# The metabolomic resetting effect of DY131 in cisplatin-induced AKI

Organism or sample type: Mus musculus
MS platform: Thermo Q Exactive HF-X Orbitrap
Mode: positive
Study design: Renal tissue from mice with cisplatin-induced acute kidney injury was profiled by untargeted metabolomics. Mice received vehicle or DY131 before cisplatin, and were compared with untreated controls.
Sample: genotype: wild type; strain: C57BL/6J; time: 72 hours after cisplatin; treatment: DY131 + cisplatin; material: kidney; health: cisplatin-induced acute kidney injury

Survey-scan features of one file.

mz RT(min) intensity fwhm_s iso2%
339.3 2.68 1.1e5 9 -
200.0 2.68 9.7e4 15 -
159.1 2.68 6.1e4 21 -
342.3 2.71 3.0e5 6 -
366.3 2.71 2.3e5 5 -
508.3 2.71 1.9e5 4 -
199.0 2.72 2.9e5 19 -
423.8 2.72 1.1e5 8 -
858.6 2.74 3.6e5 6 -
860.6 2.74 2.8e5 6 -
139.1 2.74 1.6e5 4 -
607.5 2.74 1.5e5 4 -
340.3 2.74 1.2e5 7 -
86.1 2.80 3.5e5 4 -
583.5 2.80 3.4e5 7 -
445.3 2.80 2.4e5 8 -
601.5 2.90 2.8e5 4 -
690.5 2.92 1.9e5 4 -
239.1 2.92 1.9e5 9 -
603.5 2.92 1.6e5 4 -
575.5 2.93 3.3e5 4 -
704.5 2.95 2.5e5 5 -
84.1 2.95 2.3e5 12 -
199.0 2.96 3.5e5 13 -
83.1 2.96 3.1e5 13 -
208.2 2.96 2.9e5 67 -
385.3 2.96 2.5e5 3 -
140.1 2.96 1.7e5 9 -
830.6 2.96 1.6e5 7 -
463.3 2.96 1.0e5 7 -
89.1 2.96 9.1e4 5 -
196.0 2.96 8.0e4 5 -
267.1 2.96 7.3e4 4 -
206.1 2.98 2.7e5 7 -
169.1 2.98 2.5e5 9 -
140.1 2.98 2.3e5 21 -
160.1 2.98 1.4e5 5 -
384.1 2.98 1.3e5 4 -
288.3 2.98 1.2e5 5 -
375.1 2.98 1.2e5 5 -
568.1 2.98 7.5e4 5 -
285.1 2.99 2.7e5 7 -
341.3 2.99 2.3e5 4 -
129.1 2.99 1.9e5 8 -
150.1 2.99 1.7e5 6 -
219.1 2.99 1.2e5 4 -
81.0 2.99 1.1e5 12 -
167.1 2.99 1.0e5 5 -
95.1 2.99 9.9e4 5 -
220.1 2.99 7.2e4 4 -
187.1 2.99 6.0e4 4 -
323.1 3.01 1.4e5 5 -
313.3 3.01 8.0e4 4 -
102.1 3.02 3.9e5 34 -
337.3 3.02 1.9e5 4 -
822.6 3.02 1.8e5 5 -
359.2 3.02 1.5e5 5 -
162.1 3.02 1.5e5 4 -
124.1 3.02 1.5e5 5 -
90.1 3.02 1.2e5 6 -
88.1 3.02 1.2e5 8 -
157.0 3.17 2.2e5 7 -
126.1 3.17 2.0e5 19 -
342.0 3.17 1.8e5 5 -
102.1 3.18 3.7e5 18 -
363.2 3.18 2.9e5 4 -
552.1 3.18 2.2e5 4 -
336.1 3.18 1.9e5 5 -
391.1 3.18 1.6e5 4 -
171.1 3.18 1.3e5 4 -
340.1 3.20 3.4e5 12 -
554.1 3.20 1.5e5 4 -
240.1 3.21 3.6e5 4 -
219.1 3.21 2.7e5 8 -
207.0 3.21 1.3e5 5 -
361.2 3.21 1.2e5 4 -
212.1 3.21 6.7e4 15 -
96.0 3.21 6.2e4 24 -
193.0 3.21 5.0e4 6 -
194.1 3.23 1.2e5 20 -
115.1 3.23 7.2e4 5 -
572.3 3.24 1.9e5 4 -
74.1 3.24 1.3e5 17 -
153.1 3.24 1.1e5 10 -
310.2 3.24 9.3e4 15 -
210.2 3.24 8.3e4 5 -
98.1 3.24 8.0e4 26 -
141.0 3.24 6.8e4 10 -
101.1 3.26 3.5e5 18 -
83.1 3.26 3.2e5 25 -
272.1 3.26 2.5e5 5 -
285.1 3.26 2.3e5 19 -
88.1 3.26 2.2e5 18 -
757.6 3.26 1.9e5 5 -
142.1 3.26 1.5e5 7 -
866.6 3.26 1.4e5 4 -
247.1 3.26 1.2e5 6 -
81.0 3.26 9.4e4 13 -
150.1 3.26 9.3e4 9 -
267.1 3.26 8.3e4 8 -
118.0 3.26 7.9e4 9 -
238.1 3.26 6.7e4 6 -
554.3 3.28 3.5e5 5 -
326.1 3.28 2.8e5 15 -
147.0 3.28 2.5e5 29 -
97.0 3.28 2.5e5 6 -
257.1 3.28 1.5e5 5 -
794.6 3.28 1.0e5 4 -
768.6 3.28 9.4e4 14 -
155.1 3.28 5.5e4 8 -
729.6 3.29 3.4e5 6 -
199.0 3.29 3.3e5 20 -
530.3 3.29 3.2e5 4 -
140.1 3.29 1.6e5 14 -
223.1 3.29 1.6e5 15 -
100.0 3.29 1.1e5 19 -
476.4 3.31 1.1e5 5 -
127.1 3.31 9.0e4 20 -
742.5 3.31 7.7e4 6 -
740.5 3.31 6.8e4 11 -
391.8 3.32 1.8e5 6 -
721.5 3.32 1.1e5 5 -
187.1 3.32 5.4e4 8 -
723.0 3.34 1.1e5 4 -
116.1 3.34 7.5e4 22 -
180.0 3.34 5.7e4 7 -
129.1 3.35 3.2e5 10 -
220.0 3.35 2.6e5 9 -
174.1 3.35 1.4e5 3 -
242.1 3.35 1.4e5 7 -
225.0 3.35 9.4e4 6 -
179.0 3.35 5.8e4 11 -
358.2 3.37 2.4e5 4 -
167.1 3.37 1.5e5 21 -
835.7 3.37 1.3e5 5 -
231.0 3.37 9.1e4 8 -
195.0 3.37 7.8e4 15 -
243.1 3.37 5.4e4 15 -
109.1 3.37 4.1e4 6 -
173.1 3.37 4.0e4 14 -
833.6 3.38 1.8e5 5 -
158.1 3.38 1.6e5 4 -
396.2 3.38 1.2e5 7 -
303.1 3.38 1.1e5 23 -
328.2 3.40 1.1e5 18 -
256.3 3.40 1.1e5 14 -
237.2 3.40 9.1e4 17 -
341.3 3.40 3.8e4 7 -
162.1 3.41 3.7e5 5 -
566.4 3.41 1.9e5 8 -
324.1 3.41 1.9e5 5 -
464.4 3.41 1.5e5 4 -
201.0 3.41 1.2e5 21 -
169.1 3.43 2.4e5 15 -
97.0 3.43 1.9e5 14 -
207.1 3.43 1.7e5 7 -
163.0 3.43 1.1e5 27 -
205.1 3.43 1.1e5 4 -
152.1 3.43 6.7e4 6 -
247.1 3.43 6.0e4 4 -
450.8 3.44 1.8e5 4 -
153.1 3.44 1.0e5 20 -
141.1 3.44 5.4e4 6 -
717.6 3.46 3.4e5 5 -
190.0 3.46 2.7e5 4 -
715.6 3.46 1.7e5 5 -
715.1 3.46 1.1e5 4 -
722.0 3.47 3.0e5 5 -
436.4 3.47 2.3e5 5 -
271.1 3.47 1.3e5 6 -
245.2 3.47 9.3e4 5 -
118.1 3.47 6.9e4 16 -
723.0 3.49 3.6e5 5 -
722.5 3.49 3.3e5 5 -
140.0 3.49 3.3e5 18 -
392.3 3.49 3.2e5 5 -
390.8 3.49 3.0e5 5 -
721.5 3.49 2.9e5 5 -
741.5 3.49 2.7e5 6 -
391.3 3.49 1.8e5 6 -
714.6 3.49 1.6e5 5 -
394.3 3.49 1.3e5 9 -
708.7 3.49 1.3e5 6 -
80.0 3.49 6.2e4 21 -
723.5 3.50 3.6e5 6 -
701.2 3.50 1.8e5 4 -
518.4 3.50 1.5e5 5 -
739.5 3.50 1.4e5 4 -
361.3 3.50 5.5e4 5 -
84.1 3.52 3.5e5 38 -
408.3 3.52 2.9e5 4 -
263.1 3.52 6.6e4 8 -
183.0 3.53 3.3e5 5 -
144.0 3.53 3.2e5 4 -
673.5 3.53 2.5e5 4 -
540.3 3.53 1.8e5 8 -
171.1 3.53 1.7e5 96 -
120.1 3.53 8.6e4 5 -
126.1 3.55 1.3e5 6 -
256.3 3.55 9.5e4 12 -
269.1 3.55 5.7e4 5 -
176.0 3.56 8.2e4 4 -
649.5 3.58 3.4e5 3 -
911.6 3.58 3.2e5 5 -
129.1 3.58 2.7e5 4 -
813.7 3.58 2.4e5 5 -
562.8 3.58 1.4e5 5 -
122.5 3.58 1.3e5 16 -
885.5 3.59 3.5e5 5 -
585.5 3.59 2.3e5 4 -
238.1 3.59 1.6e5 5 -
366.3 3.59 1.4e5 5 -
883.5 3.61 3.4e5 4 -
859.5 3.62 3.7e5 4 -
877.6 3.62 2.8e5 3 -
721.6 3.62 2.7e5 5 -
298.1 3.62 2.3e5 10 -
597.5 3.62 1.6e5 6 -
834.5 3.64 3.2e5 10 -
333.1 3.64 1.2e5 25 -
264.1 3.64 9.0e4 10 -
840.6 3.65 1.3e5 9 -
584.4 3.67 3.8e5 15 -
490.4 3.67 2.0e5 4 -
231.2 3.67 1.1e5 4 -
1047.7 3.68 3.7e5 4 -
584.9 3.68 2.8e5 14 -
562.3 3.68 2.3e5 12 -
337.3 3.70 2.6e5 8 -
562.8 3.70 1.7e5 8 -
98.0 3.70 5.2e4 16 -
132.1 3.71 2.1e5 8 -
601.5 3.73 3.3e5 9 -
594.3 3.73 1.8e5 5 -
604.5 3.73 1.6e5 13 -
762.5 3.74 2.3e5 5 -
148.0 3.74 1.7e5 9 -
88.1 3.76 1.0e5 13 -
606.9 3.77 3.9e5 12 -
216.1 3.77 3.3e5 3 -
619.9 3.79 1.6e5 5 -
254.1 3.79 8.5e4 6 -
194.2 3.79 7.8e4 10 -
257.2 3.82 4.3e4 7 -
212.2 3.82 3.3e4 6 -
476.3 3.83 1.5e5 4 -
223.1 3.83 1.3e5 7 -
163.0 3.83 6.7e4 8 -
209.1 3.83 5.4e4 6 -
139.1 3.83 5.2e4 6 -
201.0 3.83 5.0e4 9 -
162.1 3.83 3.1e4 6 -
158.1 3.83 2.8e4 4 -
452.3 3.85 1.7e5 5 -
663.9 3.85 1.5e5 10 -
267.1 3.85 5.3e4 5 -
310.2 3.87 1.1e5 5 -
167.0 3.87 8.1e4 8 -
322.2 3.87 5.1e4 4 -
200.0 3.87 4.2e4 7 -
115.1 3.87 4.0e4 7 -
127.0 3.87 3.9e4 9 -
213.2 3.87 3.0e4 5 -
180.1 3.87 2.7e4 6 -
288.2 3.88 2.0e5 5 -
169.1 3.88 1.8e5 12 -
206.1 3.88 1.8e5 7 -
557.3 3.88 1.4e5 7 -
140.0 3.88 1.3e5 9 -
386.3 3.88 1.3e5 4 -
248.2 3.88 9.7e4 6 -
704.9 3.88 9.6e4 8 -
126.1 3.88 8.2e4 7 -
207.1 3.88 8.0e4 10 -
225.0 3.88 7.3e4 5 -
140.1 3.88 6.3e4 6 -
177.1 3.88 5.6e4 6 -
237.2 3.88 5.2e4 6 -
143.1 3.88 3.9e4 6 -
295.1 3.88 2.9e4 6 -
84.1 3.90 3.0e5 11 -
758.6 3.90 1.4e5 6 -
707.9 3.90 1.3e5 8 -
196.0 3.90 1.1e5 15 -
134.0 3.90 8.4e4 5 -
549.4 3.90 8.1e4 3 -
118.1 3.90 6.8e4 8 -
96.0 3.90 4.5e4 9 -
224.1 3.90 4.0e4 6 -
183.1 3.90 3.3e4 6 -
74.1 3.90 2.9e4 6 -
153.1 3.91 1.7e5 4 -
159.0 3.91 9.2e4 6 -
94.0 3.94 1.2e5 6 -
586.3 3.94 9.5e4 5 -
377.1 3.97 2.6e5 4 -
401.1 3.97 2.3e5 4 -
408.1 3.97 1.4e5 7 -
81.1 3.97 7.2e4 20 -
717.9 3.99 2.6e5 11 -
513.3 4.00 3.2e5 12 -
422.1 4.00 2.8e5 9 -
556.1 4.00 2.3e5 7 -
379.1 4.00 2.1e5 7 -
513.0 4.02 2.9e5 10 -
673.4 4.02 2.7e5 5 -
187.1 4.02 8.2e4 20 -
124.1 4.02 7.8e4 41 -
543.0 4.03 3.5e5 15 -
315.1 4.03 3.3e5 8 -
102.1 4.03 3.2e5 48 -
84.1 4.03 2.8e5 4 -
226.2 4.03 2.2e5 11 -
101.1 4.03 2.1e5 48 -
575.1 4.03 1.6e5 5 -
252.1 4.03 8.4e4 4 -
207.1 4.03 8.2e4 11 -
528.3 4.05 2.5e5 14 -
522.0 4.05 1.3e5 13 -
513.7 4.05 8.0e4 9 -
536.7 4.06 1.7e5 7 -
572.7 4.06 1.7e5 16 -
551.3 4.08 1.9e5 11 -
551.7 4.08 1.7e5 10 -
166.1 4.08 1.3e5 6 -
815.0 4.08 1.1e5 13 -
194.2 4.08 6.2e4 38 -
172.1 4.08 4.9e4 6 -
107.0 4.09 5.7e4 28 -
859.5 4.09 5.0e4 6 -
256.3 4.09 3.8e4 5 -
151.1 4.09 3.0e4 4 -
84.1 4.11 2.8e5 16 -
566.3 4.11 1.6e5 14 -
581.4 4.11 1.1e5 5 -
545.7 4.11 7.0e4 9 -
564.0 4.11 6.0e4 7 -
560.7 4.11 4.6e4 10 -
177.1 4.11 4.3e4 15 -
566.0 4.12 2.1e5 10 -
140.1 4.12 8.3e4 44 -
528.7 4.12 6.7e4 7 -
580.7 4.14 1.4e5 16 -
498.3 4.14 9.0e4 11 -
225.0 4.14 7.4e4 21 -
328.2 4.14 3.1e4 16 -
915.1 4.15 2.9e5 15 -
200.1 4.15 2.4e5 7 -
581.0 4.15 1.6e5 13 -
198.1 4.15 1.5e5 4 -
182.0 4.15 1.4e5 23 -
818.5 4.15 9.3e4 8 -
288.2 4.15 8.2e4 15 -
252.2 4.15 6.2e4 17 -
461.3 4.15 4.5e4 7 -
914.5 4.17 3.1e5 15 -
616.4 4.17 3.1e5 15 -
100.0 4.17 2.8e5 10 -
631.1 4.17 2.6e5 13 -
937.1 4.17 2.0e5 14 -
936.6 4.17 2.0e5 15 -
595.4 4.17 1.5e5 16 -
142.1 4.17 1.4e5 26 -
159.1 4.17 1.3e5 21 -
610.4 4.17 1.2e5 6 -
505.3 4.17 6.4e4 7 -
103.1 4.17 5.7e4 23 -
217.0 4.17 3.9e4 8 -
247.1 4.17 3.9e4 10 -
483.8 4.17 2.0e4 6 -
75.3 4.17 1.6e4 10 -
260.2 4.18 3.3e5 4 -
191.0 4.18 1.7e5 5 -
199.1 4.18 6.1e4 16 -
483.3 4.18 4.8e4 7 -
106.1 4.18 3.0e4 17 -
645.7 4.20 2.1e5 14 -
958.6 4.20 1.6e5 13 -
959.1 4.20 1.3e5 13 -
215.1 4.20 1.0e5 4 -
610.0 4.20 9.3e4 12 -
220.1 4.20 7.6e4 5 -
566.7 4.20 6.8e4 10 -
925.5 4.20 6.8e4 6 -
659.7 4.21 2.5e5 14 -
263.1 4.21 1.3e5 4 -
176.1 4.21 1.2e5 22 -
625.0 4.21 7.4e4 12 -
187.1 4.21 5.2e4 35 -
981.6 4.21 5.1e4 14 -
218.1 4.21 2.8e4 14 -
527.3 4.23 7.1e4 6 -
255.1 4.23 4.2e4 8 -
281.1 4.23 3.1e4 15 -
330.2 4.23 2.9e4 7 -
340.1 4.23 2.8e4 7 -
689.4 4.24 1.2e5 14 -
675.1 4.24 1.1e5 13 -
271.1 4.24 7.9e4 11 -
689.8 4.24 6.3e4 14 -
